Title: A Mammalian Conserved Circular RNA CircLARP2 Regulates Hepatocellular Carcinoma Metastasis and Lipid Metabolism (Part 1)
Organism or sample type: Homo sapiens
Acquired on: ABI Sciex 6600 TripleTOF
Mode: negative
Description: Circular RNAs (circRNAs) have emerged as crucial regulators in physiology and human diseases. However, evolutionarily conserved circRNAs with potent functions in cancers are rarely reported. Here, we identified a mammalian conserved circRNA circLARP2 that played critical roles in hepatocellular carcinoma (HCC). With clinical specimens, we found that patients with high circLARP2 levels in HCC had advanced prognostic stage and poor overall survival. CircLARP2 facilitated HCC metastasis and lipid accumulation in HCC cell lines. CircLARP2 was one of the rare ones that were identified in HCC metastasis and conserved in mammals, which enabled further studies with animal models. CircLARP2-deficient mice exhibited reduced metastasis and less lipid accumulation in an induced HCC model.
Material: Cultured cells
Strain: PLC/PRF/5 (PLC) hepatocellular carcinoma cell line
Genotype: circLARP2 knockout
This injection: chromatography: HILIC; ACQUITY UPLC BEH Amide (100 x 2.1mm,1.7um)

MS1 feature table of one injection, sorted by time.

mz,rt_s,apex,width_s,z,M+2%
316.9491,913,1.3e6,97,1,-
514.8951,913,3.1e5,29,-,-
420.9087,913,2.0e5,31,-,-
442.8960,913,1.7e5,42,-,-
232.9153,913,1.6e5,46,-,-
683.6430,913,1.4e5,5,-,-
510.8838,913,1.2e5,40,-,-
938.7627,914,4.4e5,8,1,21
306.9203,914,3.6e5,45,-,-
930.7211,914,3.1e5,13,1,24
238.9323,914,2.5e5,46,-,-
368.8911,914,2.2e5,45,-,-
300.9033,914,2.1e5,45,-,-
400.9106,914,1.3e5,92,-,-
1006.7475,914,1.1e5,6,1,-
504.8675,914,1.1e5,41,-,-
710.6266,915,4.0e5,7,-,-
1443.9398,915,1.3e5,10,1,-
333.9396,915,1.3e5,47,-,-
971.7847,915,1.2e5,7,1,-
964.7794,916,3.8e5,11,1,22
374.9081,916,2.3e5,44,-,-
588.9003,916,1.4e5,28,-,-
288.9541,916,1.1e5,43,-,-
997.8008,918,1.7e5,10,1,23
928.7416,921,1.2e5,19,-,-
1317.8930,922,4.6e5,11,1,33
722.6704,922,3.5e5,8,1,14
225.8978,922,1.6e5,49,-,-
1339.8759,922,1.5e5,10,1,35
436.8791,922,1.4e5,41,-,-
371.9025,922,1.2e5,45,-,-
401.9271,922,1.0e5,29,-,-
876.7110,923,2.9e5,11,1,22
1394.9239,923,2.6e5,17,-,-
710.6611,924,6.2e5,7,1,-
886.7403,924,2.7e5,7,1,-
822.6329,924,2.1e5,7,-,-
1415.9045,924,1.2e5,9,1,-
1365.8903,925,8.5e5,10,1,41
902.7254,925,3.3e5,15,1,23
1433.8765,925,2.9e5,10,1,34
1501.8690,925,1.3e5,11,1,-
831.5988,925,1.2e5,73,-,-
439.8902,925,1.1e5,44,-,-
650.6486,926,8.6e5,7,1,13
713.6446,926,7.9e5,7,1,13
764.6420,926,4.5e5,7,1,17
810.6324,927,3.2e5,7,1,-
778.5613,927,2.6e5,7,1,-
666.6435,928,4.9e5,7,1,12
812.6605,928,1.8e5,11,1,-
734.6706,928,1.4e5,7,1,-
766.6967,928,1.1e5,9,1,-
1420.9414,929,4.4e5,14,-,-
664.6278,929,2.5e5,7,1,-
740.6811,929,1.7e5,10,1,-
1527.8833,929,1.7e5,10,1,-
1441.9210,929,1.6e5,11,1,-
1449.8638,929,1.2e5,9,1,74
842.6677,929,1.0e5,8,1,-
1391.9054,930,1.2e6,10,1,49
1459.8925,930,3.8e5,9,1,43
898.7387,930,1.8e5,6,1,-
1453.8762,930,1.1e5,11,1,55
982.7896,931,1.4e5,10,1,-
230.9564,933,1.0e5,45,-,-
662.6486,934,9.8e5,7,1,10
725.6447,934,8.8e5,8,1,13
776.6417,934,4.4e5,8,1,16
822.6323,934,3.0e5,7,1,21
790.5612,934,2.0e5,8,1,-
970.7546,934,2.0e5,12,1,23
692.6594,934,1.5e5,9,1,-
1008.8049,934,1.2e5,11,1,-
872.5677,934,1.1e5,44,-,-
738.6652,935,1.4e5,9,1,-
1475.8773,935,1.1e5,10,1,70
303.9147,936,1.0e5,47,-,-
1417.9208,937,9.1e5,10,1,63
918.7208,937,4.7e5,10,1,25
1485.9085,937,3.1e5,10,1,43
986.7139,937,1.1e5,10,1,-
1053.7877,938,3.4e5,8,1,24
650.6482,938,1.9e5,6,-,-
1121.7746,938,1.6e5,8,1,-
1553.8991,938,1.3e5,11,1,46
698.6607,938,1.3e5,5,-,-
1012.7271,939,3.8e5,11,1,22
1080.7122,939,1.8e5,12,1,27
723.6179,939,1.0e5,10,1,-
1079.8030,940,4.9e5,10,1,23
749.6333,940,2.4e5,8,1,-
1147.7906,940,2.1e5,10,1,24
1331.9074,940,2.1e5,10,1,37
951.7941,940,1.1e5,9,-,-
739.6048,941,1.6e5,8,1,44
1357.9235,942,1.1e6,10,1,40
1379.9050,942,3.1e5,9,1,52
1037.8314,942,1.5e5,13,1,-
1445.9527,943,8.0e5,11,1,-
1039.7978,943,4.4e5,12,1,30
1511.9276,943,1.5e5,11,1,45
1443.9374,944,4.7e5,11,1,-
1467.9383,944,1.9e5,16,1,-
666.6436,945,1.8e5,6,1,-
1065.8148,945,1.1e5,16,1,-
1405.9213,948,3.7e5,10,1,56
706.6750,948,1.9e5,8,1,-
1493.9530,949,1.7e5,9,1,-
1471.9692,950,6.4e5,10,1,-
710.6698,950,3.0e5,6,1,15
899.6734,950,1.1e5,5,1,58
924.6713,950,1.1e5,6,1,37
1042.8231,950,1.0e5,17,1,-
863.6957,951,6.5e5,5,1,21
670.6305,951,5.8e5,6,1,37
856.6842,951,4.3e5,9,1,-
909.7013,951,2.3e5,5,1,23
697.6494,951,2.3e5,6,1,-
1016.8102,951,2.0e5,9,1,27
748.6859,951,1.5e5,6,1,-
931.6834,951,1.0e5,4,1,-
912.7543,952,1.2e5,6,1,-
1409.9582,953,7.5e5,9,1,46
1319.9060,953,3.3e5,9,1,34
1431.9382,953,2.1e5,9,1,-
1435.8940,953,1.9e5,14,1,-
1367.9045,954,7.7e5,9,1,-
966.7926,954,3.2e5,8,1,21
790.6569,954,2.5e5,6,1,-
992.8098,954,1.6e5,11,1,25
739.6598,955,8.8e5,6,1,15
676.6635,955,7.6e5,6,1,10
836.6471,955,2.8e5,6,1,21
1497.9828,955,1.9e5,9,1,-
1597.8846,955,1.6e5,7,1,-
1429.8824,955,1.1e5,7,1,-
1461.9051,956,1.0e6,10,1,40
1529.8942,956,3.7e5,9,1,42
1523.8768,956,2.2e5,7,1,40
1451.8773,956,2.1e5,9,1,65
1455.8911,957,3.6e5,9,1,50
293.1768,957,2.8e5,49,-,-
1471.8619,957,1.4e5,9,1,-
1067.8052,957,1.1e5,4,-,-
999.8143,958,3.1e5,9,1,27
1435.9781,958,2.8e5,8,1,31
1025.8306,958,2.2e5,10,1,19
928.7401,958,1.3e5,14,1,-
1469.9538,960,3.2e5,10,1,-
1477.8901,960,2.5e5,12,1,71
1459.9698,960,1.0e5,13,1,-
401.0792,961,1.7e5,76,-,-
1487.9220,962,1.1e6,10,1,43
1555.9102,962,3.2e5,11,1,52
311.0208,962,1.2e5,22,-,-
1617.8778,962,1.1e5,9,1,42
698.4740,962,1.1e5,9,2,-
1496.8712,962,1.0e5,7,1,81
1481.9040,963,3.7e5,10,1,57
1549.8938,963,2.2e5,10,1,42
265.1489,964,2.8e5,132,-,-
1507.9203,965,2.7e5,9,1,53
1503.9025,965,1.9e5,12,1,93
847.6639,965,1.1e5,10,1,-
1513.9393,966,7.4e5,9,1,38
1581.9274,967,2.5e5,9,1,40
1575.9099,967,1.4e5,10,1,50
1333.9207,967,1.3e5,9,1,31
1436.9723,968,3.3e5,13,-,-
1359.9377,969,1.2e6,8,1,38
724.6852,969,3.2e5,7,1,16
1381.9209,969,2.8e5,8,1,-
714.6564,969,1.3e5,5,1,39
1475.9175,970,2.7e5,7,1,53
1473.9819,971,1.3e6,11,1,-
1471.9684,971,9.8e5,10,1,-
1539.9586,971,2.7e5,9,1,48
1495.9673,971,1.8e5,15,1,-
1543.9108,971,1.5e5,9,1,41
694.6747,971,1.3e5,13,1,-
299.9201,971,1.2e5,106,-,-
768.7112,971,1.1e5,6,1,-
1462.9945,974,1.8e5,11,-,-
736.6853,974,1.5e5,8,1,-
953.8091,975,1.3e5,7,1,-
1003.8015,975,1.2e5,7,1,53
1491.9086,975,1.2e5,4,1,76
946.7507,975,1.0e5,9,1,-
1477.0030,976,7.2e5,22,-,-
1081.8180,976,7.2e5,7,1,21
1039.8464,976,6.5e5,9,1,20
1499.9993,976,4.5e5,9,1,-
1501.9246,976,3.5e5,7,1,46
1149.8059,976,2.6e5,7,1,25
1497.9859,976,2.2e5,9,1,-
1569.9280,976,1.6e5,9,1,37
1107.8328,976,1.4e5,9,1,-
306.9201,976,1.3e5,16,-,-
1217.7927,976,1.0e5,5,1,-
384.9366,977,2.3e5,14,-,-
1065.8623,977,1.7e5,10,1,-
972.7685,977,1.5e5,9,1,-
452.9245,977,1.1e5,13,-,-
1459.9695,978,3.7e5,6,1,-
1528.9605,978,1.0e5,4,-,-
1557.9293,979,2.6e5,7,1,49
1369.9200,979,2.0e5,7,1,-
1463.9222,979,2.0e5,15,1,53
1479.9117,979,1.5e5,7,1,95
777.6632,979,1.2e5,6,1,-
1321.9197,979,1.0e5,9,1,-
1347.9373,980,1.2e6,7,1,37
1395.9348,980,1.1e6,7,1,-
1489.9378,980,1.1e6,8,1,41
1551.9097,980,1.8e5,15,1,33
1506.9255,980,1.4e5,21,-,-
1457.9108,980,1.2e5,6,1,-
1483.9198,981,4.5e5,7,1,47
699.9828,981,2.1e5,4,-,-
1498.8844,982,1.4e5,10,1,-
751.6487,982,1.4e5,6,1,-
699.4818,982,1.1e5,5,-,-
820.7425,983,2.3e5,6,1,-
862.6857,983,1.7e5,6,1,-
1466.0146,983,1.2e5,7,-,-
846.7591,985,1.2e5,7,1,-
1525.9043,986,1.4e5,12,1,-
1577.9248,986,1.2e5,12,1,-
233.1551,986,1.1e5,195,-,-
1493.9553,986,9.9e4,11,1,-
1509.9369,987,3.2e5,11,1,72
708.6901,987,2.5e5,5,-,-
712.4898,987,1.4e5,7,2,-
1515.9549,988,7.0e5,12,1,-
1532.9388,988,1.6e5,11,-,-
1583.9433,990,1.6e5,12,1,-
1027.8463,990,1.5e5,9,1,-
1541.9711,991,3.6e5,10,1,60
1015.8458,991,1.7e5,10,1,-
1535.9536,991,1.5e5,29,1,77
750.7015,991,1.5e5,6,1,-
1053.8635,991,1.3e5,11,1,-
1383.9366,992,1.0e5,7,1,-
1361.9532,993,3.6e5,9,1,32
1497.9422,993,1.6e5,10,1,-
1609.9616,993,1.1e5,9,1,46
1409.9503,994,4.8e5,9,1,-
1500.0025,994,3.5e5,10,1,-
1503.9430,995,4.7e5,9,1,45
1502.0132,995,4.4e5,9,1,-
1571.9418,995,1.6e5,7,1,-
1493.9266,995,1.1e5,8,1,73
232.9317,996,2.2e5,81,-,-
248.9613,997,5.7e5,12,-,-
316.9488,997,3.8e5,10,-,-
310.9319,997,3.5e5,11,-,-
1529.9682,997,3.3e5,6,1,45
820.7434,997,2.9e5,6,1,-
378.9196,997,1.9e5,10,-,-
1520.9415,997,1.5e5,7,1,34
304.9150,997,1.5e5,15,-,-
225.8976,997,1.3e5,7,-,-
1086.8345,997,1.1e5,7,1,-
221.1551,997,1.0e5,61,-,-
1597.9612,997,1.0e5,5,1,-
1524.9738,997,1.0e5,6,-,-
846.7584,998,3.0e5,7,1,-
822.7581,998,2.1e5,6,1,-
384.9366,998,1.8e5,6,-,-
1505.0388,998,1.4e5,9,-,-
238.9321,998,1.3e5,6,-,-
306.9199,998,1.2e5,6,-,-
848.7737,999,4.4e5,7,1,19
1488.0049,999,1.5e5,4,1,-
838.7440,999,1.0e5,6,-,-
1559.9475,999,1.0e5,17,-,-
1466.0219,1000,6.0e5,9,1,46
1585.9572,1000,1.9e5,16,1,-
1518.9727,1001,6.6e5,15,1,20
1491.9518,1001,3.4e5,14,1,41
1349.9531,1001,2.8e5,9,1,36
1507.9396,1001,1.5e5,16,1,-
1580.9401,1001,1.2e5,11,-,-
1093.8928,1002,5.8e5,10,1,30
1041.8610,1002,4.1e5,8,1,24
1511.9514,1002,3.2e5,12,1,68
1119.9098,1002,1.8e5,12,1,-
1485.9398,1002,1.5e5,11,1,-
1067.8771,1004,8.4e5,9,1,23
1526.9141,1004,1.3e5,10,1,72
1517.9691,1005,7.3e5,14,-,-
1465.9426,1006,1.2e5,5,1,69
229.9376,1006,1.1e5,79,-,-
248.9737,1008,9.6e5,466,-,-
1553.9303,1008,1.2e5,15,-,-
1533.9483,1009,1.5e5,15,1,-
1611.9742,1009,1.5e5,10,1,-
1579.9395,1009,1.2e5,14,-,-
390.8714,1009,1.2e5,76,-,-
1543.9859,1010,5.3e5,9,1,-
1537.9662,1010,1.6e5,10,1,75
1560.9545,1010,1.0e5,16,-,-
1502.0134,1011,2.6e5,10,1,64
848.7747,1011,2.4e5,6,1,-
822.7592,1011,1.6e5,6,1,-
1389.9842,1012,8.1e5,10,1,42
1437.9822,1013,5.2e5,10,1,-
1107.9090,1013,2.8e5,9,1,-
779.6797,1013,1.4e5,5,1,-
1463.9985,1014,1.2e6,9,1,43
1055.8774,1014,2.2e5,8,1,20
1505.9562,1014,1.0e5,10,1,-
1468.0339,1015,7.9e5,9,1,49
1081.8929,1015,4.3e5,8,1,31
1531.9851,1015,2.6e5,8,1,46
1490.0194,1016,1.7e5,6,1,50
306.9201,1016,1.7e5,10,-,-
384.9367,1018,2.5e5,10,-,-
1519.9846,1020,3.7e5,12,1,43
1561.9632,1020,1.4e5,12,1,59
1510.9535,1020,1.1e5,9,-,-
1587.9729,1020,1.1e5,13,1,47
1389.0093,1020,1.0e5,6,-,-
1493.9680,1021,3.8e5,11,1,47
1536.9731,1021,1.3e5,13,-,-
1487.9509,1021,1.2e5,8,1,-
848.7745,1022,6.0e5,6,1,-
1377.9830,1022,4.2e5,8,1,36
1514.9795,1022,1.3e5,11,1,34
1613.9911,1022,1.1e5,16,-,-
727.5136,1023,2.7e5,4,2,-
874.7902,1023,2.6e5,6,1,-
714.5054,1023,1.8e5,6,2,-
701.4966,1023,1.6e5,5,2,-
1539.9836,1023,1.5e5,11,1,54
1546.0018,1024,4.5e5,12,1,41
1189.9120,1024,2.9e5,9,1,29
1482.0452,1025,8.0e5,10,1,41
1163.8967,1025,5.5e5,10,1,33
1137.8801,1025,2.6e5,7,1,27
1085.8788,1025,1.2e5,7,1,72
1112.8997,1025,1.1e5,6,1,-
1231.8840,1026,1.8e5,8,1,33
1505.0337,1026,1.2e5,11,-,-
1614.9925,1026,1.1e5,13,1,-
1445.0356,1028,7.9e5,11,1,15
1418.0162,1029,9.3e5,10,1,38
1467.0198,1029,2.3e5,9,-,-
1470.0486,1030,5.4e5,8,1,43
238.9323,1030,2.5e5,9,-,-
1492.0380,1030,1.2e5,10,1,-
439.8899,1030,1.2e5,11,1,-
310.9322,1031,6.3e5,12,-,-
384.9368,1031,4.3e5,9,1,-
306.9202,1031,2.6e5,9,-,-
452.9247,1031,2.2e5,8,-,-
446.9075,1031,1.6e5,8,-,-
374.9080,1031,1.5e5,8,-,-
300.9033,1031,1.4e5,10,-,-
332.9233,1031,1.3e5,9,-,-
232.9152,1031,1.1e5,10,-,-
218.9827,1031,1.0e5,34,-,-
304.9151,1033,2.1e5,31,-,-
1177.9131,1033,1.8e5,6,1,31
299.9201,1033,1.5e5,45,1,-
1135.9405,1033,1.4e5,9,1,35
1109.9252,1034,7.6e5,8,1,29
1083.9093,1035,4.1e5,8,1,26
875.7382,1036,9.3e5,5,1,19
849.7223,1036,2.8e5,5,1,23
865.7091,1036,1.4e5,8,1,51
230.9564,1036,1.4e5,65,-,-
901.7539,1037,7.6e5,7,1,20
256.9559,1037,2.1e5,60,-,-
891.7249,1037,1.5e5,10,1,53
1433.0350,1038,7.1e5,10,1,18
1484.0630,1038,3.6e5,11,1,44
1460.0544,1038,3.3e5,11,1,9
927.7698,1039,2.8e5,10,1,-
1149.9564,1041,1.6e5,9,1,30
1191.9282,1042,5.3e5,6,1,31
238.9322,1042,2.0e5,14,-,-
306.9202,1042,1.7e5,14,-,-
1259.9150,1042,1.5e5,6,1,32
323.2217,1042,1.4e5,24,-,-
1113.9101,1042,1.4e5,8,1,78
351.2531,1042,1.3e5,17,1,-
303.9146,1042,1.1e5,37,-,-
902.8215,1042,1.1e5,7,1,-
876.8057,1042,1.0e5,6,1,-
1165.9126,1043,5.2e5,5,1,27
1233.9002,1043,1.5e5,5,1,-
1087.8951,1043,1.4e5,6,1,45
361.1648,1043,1.0e5,22,1,-
889.7537,1045,4.2e5,5,1,18
915.7697,1045,2.8e5,6,1,20
1132.8720,1045,2.5e5,6,1,-
933.7591,1045,2.0e5,5,1,-
